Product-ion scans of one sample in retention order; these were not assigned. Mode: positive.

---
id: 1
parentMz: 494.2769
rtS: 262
Mz: [102.068,133.083,155.043,168.107,177.112,210.110,237.110,288.935,305.151,310.052,317.105,342.149,356.154,381.874,387.389,391.927,417.326,418.193,423.497,426.175,435.254,440.924,460.871,471.269,478.586,489.921,492.254,494.272]
intensity: [21,14,24,22,24,25,22,19,18,15,20,22,19,19,15,14,23,22,23,19,15,22,14,15,16,21,19,100]

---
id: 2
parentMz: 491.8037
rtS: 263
Mz: [124.076,133.086,160.094,177.112,195.092,229.151,254.142,259.083,275.161,290.873,304.064,317.119,341.939,341.969,351.053,351.169,373.873,380.836,387.859,396.891,397.931,402.873,414.874,435.171,439.846,448.862,481.250,488.323]
intensity: [67,100,77,69,67,58,88,69,59,56,77,55,56,67,56,59,58,62,67,61,77,89,55,62,86,70,94,56]

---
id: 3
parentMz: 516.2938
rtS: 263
Mz: [140.141,164.915,224.958,265.167,288.062,298.953,323.158,324.010,352.972,355.219,359.037,365.131,376.247,377.901,400.309,415.896,417.810,429.795,430.839,434.462,435.001,445.806,453.801,457.297,467.113,491.257,494.265,516.288]
intensity: [13,15,15,25,14,25,20,19,21,14,13,16,17,27,9,16,16,13,21,24,16,24,16,21,13,14,20,100]

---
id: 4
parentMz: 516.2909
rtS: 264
Mz: [56.014,133.083,140.141,144.075,166.087,278.213,283.178,285.948,305.151,329.027,364.994,371.199,383.875,399.365,410.322,417.839,427.396,427.882,436.738,436.863,441.848,445.852,452.873,452.975,463.198,495.067,513.286,514.247]
intensity: [79,70,64,100,77,64,64,49,64,60,89,64,75,83,83,57,85,62,59,89,57,85,53,68,81,68,83,51]

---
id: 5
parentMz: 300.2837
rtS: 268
Mz: [122.936,123.075,140.144,141.148,164.920,167.064,171.131,205.131,209.155,212.918,214.014,226.109,226.918,228.095,229.067,235.169,235.219,253.137,260.916,261.183,263.126,263.735,264.225,264.733,276.265,280.996,282.054,291.056]
intensity: [15,14,100,30,16,20,34,15,27,19,18,14,21,18,17,24,16,15,17,15,16,38,16,20,19,18,16,15]

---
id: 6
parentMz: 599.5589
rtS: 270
Mz: [313.912,331.936,341.178,367.256,378.853,390.879,406.930,421.300,427.347,429.159,432.833,456.421,460.409,461.413,464.952,467.375,478.717,481.407,487.417,488.426,500.310,509.793,555.763,579.270,585.341,596.332,596.488,597.330]
intensity: [52,71,77,52,94,92,60,77,35,42,46,33,67,79,58,83,58,38,75,94,58,100,38,62,83,88,46,75]

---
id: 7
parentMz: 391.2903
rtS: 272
Mz: [92.903,105.072,116.062,132.105,140.153,149.022,167.035,175.178,176.067,177.088,203.039,205.140,233.075,245.875,255.874,263.006,267.112,268.914,293.359,294.940,303.332,304.380,315.169,331.175,353.833,389.201,389.250,389.318]
intensity: [15,16,19,13,19,38,21,19,13,13,16,13,14,14,19,15,11,22,23,17,15,11,21,16,16,19,100,15]

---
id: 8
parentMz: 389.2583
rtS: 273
Mz: [87.042,133.047,149.023,152.009,176.072,177.083,196.125,205.130,220.917,227.077,233.078,282.974,290.995,300.917,303.155,311.873,313.165,318.875,330.911,337.976,346.714,352.875,358.875,370.880,372.334,372.861,374.920,386.946]
intensity: [24,41,100,36,22,24,24,49,41,20,30,30,28,25,29,33,22,26,20,30,24,23,25,20,28,30,24,22]

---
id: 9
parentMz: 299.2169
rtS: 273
Mz: [111.080,119.050,140.150,147.917,162.892,166.991,171.101,172.099,172.118,174.134,180.912,185.120,189.038,193.117,216.106,225.852,226.164,227.116,240.869,241.181,242.139,243.912,254.190,255.202,259.173,275.203,289.926,292.848]
intensity: [21,28,26,20,31,25,19,21,22,21,23,100,23,20,25,28,26,25,23,21,23,28,29,26,21,25,30,20]

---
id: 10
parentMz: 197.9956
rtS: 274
Mz: [87.945,116.975,120.078,120.959,122.950,123.117,134.940,135.955,138.047,138.946,138.950,139.073,140.950,152.953,156.973,157.973,158.968,162.059,166.973,174.978,176.083,176.972,180.075,184.006,192.982]
intensity: [26,26,28,100,35,33,30,14,26,31,23,7,38,26,26,30,28,35,26,29,14,29,30,33,30]

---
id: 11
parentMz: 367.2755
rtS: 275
Mz: [119.057,148.113,156.135,163.107,171.028,178.872,182.084,194.159,200.886,235.176,246.868,248.839,252.874,261.121,272.910,278.130,294.868,300.144,316.127,320.152,339.885,341.321,341.420,341.979,343.151,349.146,356.097,365.218]
intensity: [58,64,61,63,66,61,63,64,69,56,64,47,56,31,100,68,64,69,42,71,64,54,34,25,66,54,51,93]

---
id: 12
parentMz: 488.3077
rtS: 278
Mz: [178.125,179.064,249.084,259.823,277.098,298.949,321.107,333.882,334.348,348.989,359.799,381.861,393.820,399.070,403.956,409.040,413.152,413.264,414.252,419.169,425.234,426.808,428.858,436.908,446.852,454.233,470.291,486.358]
intensity: [50,60,64,90,58,90,58,100,86,84,48,66,78,76,80,46,64,48,80,66,46,74,64,72,68,70,78,52]

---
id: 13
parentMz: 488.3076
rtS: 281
Mz: [98.021,134.093,162.019,215.083,270.136,270.175,279.153,292.920,305.196,307.077,341.176,354.885,368.888,389.193,394.863,395.112,404.296,404.845,409.862,410.858,411.822,413.278,431.293,446.844,456.250,470.299,472.271,486.358]
intensity: [45,43,49,44,50,42,43,49,50,41,53,48,41,41,48,45,63,47,47,42,55,53,55,49,47,100,48,43]

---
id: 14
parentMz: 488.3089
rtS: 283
Mz: [127.046,213.141,253.872,261.095,297.114,305.210,307.171,315.893,322.940,360.936,361.208,368.880,372.880,373.884,376.806,382.807,392.833,410.837,413.252,414.496,428.851,433.230,446.865,447.025,449.853,470.276,471.291,472.260]
intensity: [60,41,34,45,53,34,33,50,32,37,40,36,56,42,37,39,41,53,39,37,44,37,47,34,41,100,53,51]

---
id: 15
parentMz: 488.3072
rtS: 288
Mz: [97.985,113.022,158.083,174.008,192.082,201.078,268.138,268.199,281.129,319.238,333.018,334.855,339.195,353.047,371.855,375.163,379.330,389.205,392.832,400.026,410.850,413.268,421.071,428.856,454.267,457.740,470.283,471.355]
intensity: [54,55,40,51,46,45,55,41,51,45,41,40,67,51,45,43,65,40,52,43,44,91,52,100,41,48,65,48]

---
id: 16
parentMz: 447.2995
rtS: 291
Mz: [122.949,125.097,148.121,179.077,209.127,219.083,227.143,229.106,258.846,274.088,305.029,308.145,310.936,315.006,317.196,319.245,335.004,335.222,348.852,359.935,371.847,388.274,399.039,412.292,413.306,432.944,445.192,445.234]
intensity: [69,61,76,78,71,61,59,61,66,100,80,71,71,61,59,83,64,92,71,63,81,63,59,66,68,80,66,75]

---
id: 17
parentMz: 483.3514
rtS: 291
Mz: [121.103,123.115,135.121,139.036,184.098,221.106,227.140,235.149,246.949,254.976,278.857,291.049,296.230,297.993,299.149,302.181,308.089,316.077,320.259,337.254,338.246,338.283,343.379,378.756,397.133,412.279,449.305,470.815]
intensity: [37,35,38,39,33,36,34,35,50,31,32,32,46,40,43,39,33,50,31,35,37,31,58,33,36,100,35,42]

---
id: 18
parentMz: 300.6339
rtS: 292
Mz: [98.094,105.069,143.139,145.101,148.982,179.896,186.102,194.906,201.917,204.126,204.175,205.122,218.051,219.081,224.970,226.166,227.158,227.191,232.122,237.103,244.130,244.980,249.103,252.913,257.101,265.073,270.087,283.075]
intensity: [77,86,66,59,61,71,70,61,79,82,70,100,61,59,91,57,84,82,62,62,82,88,89,75,64,61,57,73]

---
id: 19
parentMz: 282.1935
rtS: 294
Mz: [110.073,114.148,117.072,129.064,143.016,144.046,145.099,156.959,169.916,178.011,180.936,181.056,183.114,184.113,185.111,193.059,197.046,201.086,222.882,226.118,226.927,226.993,234.954,238.171,240.144,241.175,253.184,261.910]
intensity: [12,9,11,8,8,13,14,12,15,9,11,11,12,100,20,13,11,14,12,9,5,5,10,13,12,10,15,11]

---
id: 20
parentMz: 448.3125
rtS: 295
Mz: [97.065,102.068,123.114,131.082,159.110,198.128,209.129,212.163,218.159,222.882,224.150,227.144,227.185,275.174,279.216,287.903,293.980,295.241,313.972,319.249,337.242,344.058,351.870,359.878,374.993,408.879,415.941,445.282]
intensity: [38,45,39,33,32,41,73,33,41,53,35,49,38,37,39,50,40,37,38,38,34,38,35,37,36,33,32,100]

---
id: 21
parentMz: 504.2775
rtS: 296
Mz: [107.043,111.044,143.085,163.075,173.075,217.026,232.911,234.920,277.162,345.137,357.872,372.665,376.834,387.357,390.336,391.288,395.069,418.217,426.372,437.000,439.024,442.266,450.221,454.687,486.227,486.266,502.306,502.458]
intensity: [71,49,91,66,75,65,55,63,62,68,71,75,57,75,68,98,66,55,54,60,72,52,100,52,54,75,65,49]

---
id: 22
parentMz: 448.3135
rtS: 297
Mz: [119.083,158.081,159.116,161.128,171.124,173.093,185.099,187.116,197.129,199.096,199.155,227.143,227.182,239.063,245.120,268.868,281.192,282.107,296.909,313.190,319.238,337.255,368.852,378.815,398.272,413.290,445.275,445.306]
intensity: [52,78,37,34,42,29,32,34,35,29,29,35,28,28,29,30,31,30,40,29,55,58,38,32,29,32,100,29]

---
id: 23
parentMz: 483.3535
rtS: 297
Mz: [123.038,147.112,149.133,158.083,159.890,209.134,210.110,212.134,213.158,215.180,224.129,225.161,227.145,227.173,239.181,241.200,249.172,251.174,337.249,338.259,351.400,357.195,374.905,406.701,409.697,412.279,413.292,448.289]
intensity: [22,22,21,46,23,34,25,21,23,20,26,20,48,33,20,20,20,25,57,29,20,20,23,20,24,100,30,21]

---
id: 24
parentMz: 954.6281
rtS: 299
Mz: [413.310,431.322,466.325,467.306,488.297,489.305,490.268,490.317,491.710,620.767,680.121,703.230,720.942,723.306,732.074,751.463,755.473,803.805,811.135,827.633,839.067,860.879,934.059,943.994,951.083,954.615]
intensity: [20,14,17,16,100,34,10,16,11,18,19,20,14,22,17,24,8,5,8,16,6,19,8,11,9,14]

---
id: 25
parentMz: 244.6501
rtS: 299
Mz: [106.084,109.994,116.975,129.050,131.121,132.102,135.053,138.075,140.143,146.066,156.021,160.114,160.946,163.153,170.084,179.112,180.099,180.984,185.895,195.910,198.198,204.892,209.121,211.876,216.179,226.927,227.011,229.039]
intensity: [100,50,50,44,48,50,48,55,45,65,45,43,46,54,50,55,50,45,49,45,54,48,56,51,49,48,44,43]

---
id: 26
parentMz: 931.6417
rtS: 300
Mz: [134.998,190.073,291.161,296.973,305.134,321.703,412.284,413.279,430.290,431.291,431.310,432.306,448.086,448.307,449.296,465.252,466.312,466.403,466.441,467.317,561.200,655.200,716.316,738.253,800.789,834.151,837.154,864.140]
intensity: [32,23,24,19,24,20,49,27,94,38,20,22,32,73,19,26,100,28,24,44,22,22,24,26,23,26,25,20]

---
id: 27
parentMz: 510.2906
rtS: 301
Mz: [133.099,151.074,199.068,238.113,251.127,255.050,266.208,280.155,325.047,335.153,340.829,351.859,361.160,371.199,371.859,398.074,412.817,427.252,430.810,455.167,456.246,457.250,474.363,475.263,496.267,504.251,507.284,508.257]
intensity: [47,46,41,41,49,33,49,40,40,43,48,59,41,36,36,38,34,41,44,34,100,38,38,37,67,40,41,39]

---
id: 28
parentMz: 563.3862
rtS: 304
Mz: [131.071,132.982,186.080,255.132,271.069,292.161,298.206,383.232,414.027,438.832,441.195,445.134,446.908,468.865,477.498,483.199,489.524,504.260,505.273,506.280,513.286,515.258,521.266,521.775,544.253,549.307,561.130,561.300]
intensity: [43,40,33,38,47,44,35,38,39,38,42,52,45,39,40,35,39,100,37,37,39,40,37,34,49,34,61,39]

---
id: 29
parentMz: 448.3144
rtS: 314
Mz: [145.101,147.115,157.104,158.083,159.810,164.123,184.120,185.131,185.936,199.150,201.167,209.133,223.147,227.175,239.180,250.175,251.145,265.193,309.320,337.186,337.256,338.252,349.864,410.898,412.279,413.283,421.185,445.283]
intensity: [32,36,51,37,37,35,34,40,37,41,45,45,53,50,45,35,34,34,33,33,100,38,35,38,41,58,32,35]

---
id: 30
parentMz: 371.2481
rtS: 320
Mz: [98.058,125.097,127.109,136.015,142.089,160.114,168.073,170.960,187.094,201.078,202.086,206.153,219.088,221.130,223.096,227.095,233.118,237.124,255.870,256.176,278.193,293.190,327.062,329.189,329.220,349.239,359.025,371.245]
intensity: [29,29,29,35,29,37,24,28,27,30,29,37,56,32,37,37,27,39,35,30,27,24,25,53,39,28,31,100]

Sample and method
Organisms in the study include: Acropora, Porites
Mass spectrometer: maXis
Run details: extract: 70% methanol; material: coral or algae tissue disc; setting: Starbuck island; transect sample: C; method: maXis qTOF positive mode
Dataset: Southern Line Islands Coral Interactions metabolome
